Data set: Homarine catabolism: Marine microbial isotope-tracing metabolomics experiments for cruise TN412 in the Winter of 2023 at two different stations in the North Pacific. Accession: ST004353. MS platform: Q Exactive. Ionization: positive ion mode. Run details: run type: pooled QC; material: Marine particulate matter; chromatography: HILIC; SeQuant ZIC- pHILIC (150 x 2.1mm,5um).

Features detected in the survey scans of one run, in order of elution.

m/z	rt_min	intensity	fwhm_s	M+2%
134.999	23.15	3.3e4	34	-
155.982	23.17	1.4e5	257	-
140.004	23.17	7.8e4	116	-
132.966	23.17	6.9e4	33	-
190.957	23.17	4.2e4	53	-
269.011	23.17	4.0e4	249	-
174.947	23.17	3.0e4	44	-
240.998	23.17	2.8e4	27	-
142.004	23.22	2.7e4	9	-
140.972	23.25	6.0e4	16	-
127.076	23.25	2.9e4	19	-
313.000	23.26	5.6e4	260	-
214.971	23.26	4.1e4	26	-
157.029	23.26	2.8e4	41	-
237.987	23.28	8.1e4	99	-
225.021	23.28	7.1e4	253	-
212.938	23.28	5.2e4	26	-
239.985	23.28	3.6e4	54	-
160.013	23.28	3.3e4	33	-
116.989	23.28	3.0e4	28	-
77.039	23.29	9.0e4	16	-
83.015	23.29	7.9e4	87	-
154.948	23.29	6.5e4	85	-
114.956	23.29	5.8e4	32	-
173.993	23.29	4.5e4	74	-
198.008	23.29	3.7e4	130	-
159.016	23.29	3.4e4	31	-
253.965	23.29	3.2e4	12	-
84.012	23.31	1.1e5	103	-
98.991	23.31	2.7e4	27	-
94.546	23.31	2.5e4	9	-
90.092	23.34	1.4e5	509	-
203.007	23.34	4.4e4	29	-
179.997	23.34	3.3e4	93	-
176.026	23.34	2.6e4	44	-
168.946	23.37	1.0e5	5	-
292.908	23.37	8.6e4	7	-
158.015	23.39	1.2e5	72	-
142.052	23.39	1.0e5	175	-
116.002	23.39	7.4e4	131	-
165.067	23.39	5.1e4	25	-
219.989	23.39	4.6e4	37	-
118.035	23.40	1.1e5	72	-
143.030	23.40	5.3e4	49	-
130.933	23.40	4.3e4	18	-
119.040	23.42	2.4e5	117	-
199.996	23.42	6.7e4	149	-
172.959	23.42	2.9e4	35	-
223.987	23.47	4.5e4	69	-
176.980	23.47	2.9e4	23	-
77.039	23.48	8.6e4	8	-
96.024	23.50	3.8e4	46	-
196.967	23.50	2.7e4	22	-
75.056	23.51	1.7e5	18	-
236.953	23.51	5.0e4	33	-
127.075	23.51	2.6e4	11	-
178.963	23.53	5.9e4	39	-
222.952	23.53	4.7e4	52	-
142.004	23.53	4.4e4	28	-
238.942	23.53	3.5e4	35	-
196.974	23.53	3.3e4	48	-
104.071	23.55	2.2e5	22	-
102.013	23.55	1.1e5	134	-
198.962	23.55	1.0e5	43	17
239.964	23.55	2.5e4	64	-
62.982	23.58	1.9e5	8	-
302.925	23.58	3.8e4	18	-
220.920	23.59	8.9e4	57	-
218.955	23.59	3.6e4	30	-
218.949	23.61	3.1e4	28	-
220.944	23.61	2.4e4	24	-
125.020	23.61	2.4e4	58	-
214.940	23.63	2.7e4	22	-
140.998	23.63	2.5e4	15	-
244.935	23.64	9.6e4	38	32
204.942	23.64	2.4e4	36	-
260.912	23.66	7.5e4	22	-
264.934	23.66	4.8e4	17	-
304.926	23.66	3.8e4	17	-
392.855	23.66	2.6e4	17	-
129.128	23.66	2.4e4	24	-
97.008	23.67	4.2e4	44	-
238.955	23.67	3.8e4	21	-
120.033	23.67	2.5e4	36	-
284.927	23.69	9.9e4	20	-
350.899	23.70	5.8e4	18	-
288.924	23.70	2.9e4	32	-
300.904	23.70	2.5e4	18	-
326.884	23.72	3.9e4	16	-
280.911	23.72	2.7e4	23	-
376.878	23.72	2.5e4	20	-
183.102	23.72	2.5e4	20	-
416.871	23.73	4.5e4	15	-
164.930	23.73	2.8e4	21	-
89.108	23.73	2.6e4	6	-
441.842	23.73	2.6e4	9	-
370.897	23.75	2.5e4	22	-
127.076	23.77	3.0e4	13	-
482.843	23.80	3.7e4	11	-
391.866	23.80	3.5e4	9	-
99.532	23.80	3.1e4	17	-
424.851	23.81	5.0e4	9	-
548.815	23.81	4.6e4	10	36
109.065	23.81	2.7e4	13	-
378.879	23.81	2.6e4	14	-
474.829	23.81	2.5e4	6	-
458.827	23.81	2.4e4	12	-
171.102	23.81	2.4e4	32	-
332.901	23.83	3.8e4	19	-
467.839	23.83	2.8e4	8	-
538.807	23.83	2.8e4	11	-
111.081	23.83	2.7e4	36	-
530.816	23.84	7.9e4	13	-
485.824	23.84	2.9e4	6	-
87.092	23.88	1.7e5	4	-
111.092	23.88	8.3e4	6	-
69.045	23.88	5.1e4	5	-
477.838	23.89	5.7e4	10	-
636.781	23.89	4.7e4	10	-
531.817	23.89	3.9e4	10	-
444.852	23.89	3.6e4	11	-
87.056	23.89	3.0e4	21	-
676.772	23.89	2.9e4	9	-
129.091	23.89	2.8e4	29	-
572.806	23.89	2.7e4	14	-
519.833	23.89	2.7e4	7	-
488.832	23.89	2.6e4	10	-
102.014	23.91	5.3e4	8	-
382.867	23.91	5.0e4	9	-
149.060	23.91	4.2e4	7	-
402.865	23.91	3.0e4	8	-
100.980	23.91	2.6e4	21	-
102.092	23.92	1.6e5	63	-
124.042	23.92	1.4e5	12	-
96.958	23.92	1.3e5	50	-
226.053	23.92	8.6e4	10	-
236.113	23.92	4.9e4	67	-
215.164	23.92	2.5e4	12	-
210.058	23.94	1.6e5	61	-
80.980	23.94	6.7e4	11	-
96.045	23.94	5.8e4	7	-
101.060	23.94	3.4e4	31	-
136.971	23.94	2.7e4	5	-
217.089	23.95	1.5e5	48	-
85.077	23.95	1.3e5	9	-
112.062	23.95	1.1e5	12	-
160.023	23.95	1.1e5	47	-
141.091	23.95	5.4e4	27	-
304.248	23.95	4.9e4	6	-
98.991	23.95	4.8e4	6	-
107.086	23.95	4.1e4	27	-
153.091	23.95	4.0e4	18	-
151.112	23.95	3.7e4	22	-
140.972	23.97	1.9e5	14	-
233.112	23.97	1.3e5	43	-
124.044	23.97	5.5e4	6	-
61.049	23.97	5.4e4	19	-
169.122	23.97	5.3e4	17	-
99.056	23.97	5.2e4	13	-
107.071	23.97	4.7e4	61	-
111.117	23.97	4.4e4	13	-
312.907	23.97	4.0e4	7	-
90.526	23.97	3.0e4	7	-
162.929	23.98	2.3e5	21	-
94.046	23.98	1.7e5	85	-
96.053	23.98	7.8e4	32	-
122.970	23.98	5.9e4	8	-
143.107	23.98	5.3e4	8	-
206.943	23.98	5.1e4	7	-
89.072	23.98	4.9e4	17	-
90.092	24.00	1.7e5	42	-
136.950	24.00	8.9e4	9	-
135.102	24.00	6.1e4	14	-
78.956	24.00	3.8e4	5	-
216.095	24.01	1.4e5	49	-
180.964	24.01	1.4e5	14	-
245.096	24.01	1.1e5	12	-
113.071	24.01	6.2e4	18	-
124.004	24.01	5.6e4	13	-
155.107	24.01	5.6e4	18	-
268.894	24.03	2.4e5	19	-
144.927	24.03	2.4e5	11	-
93.022	24.03	2.1e5	46	-
91.042	24.03	7.8e4	7	-
109.102	24.03	5.1e4	12	-
77.039	24.04	2.1e5	31	-
101.071	24.04	7.9e4	14	-
98.072	24.06	1.9e5	35	-
484.896	24.06	1.2e5	8	-
219.048	24.06	1.2e5	19	-
199.169	24.06	9.0e4	13	-
118.087	24.07	1.8e5	44	-
252.916	24.07	1.2e5	8	-
70.066	24.07	1.2e5	14	-
308.886	24.07	1.1e5	6	-
398.872	24.09	1.8e5	23	-
277.098	24.09	1.6e5	5	-
136.022	24.09	1.2e5	20	-
86.061	24.10	2.0e5	55	-
129.334	24.10	1.8e5	9	-
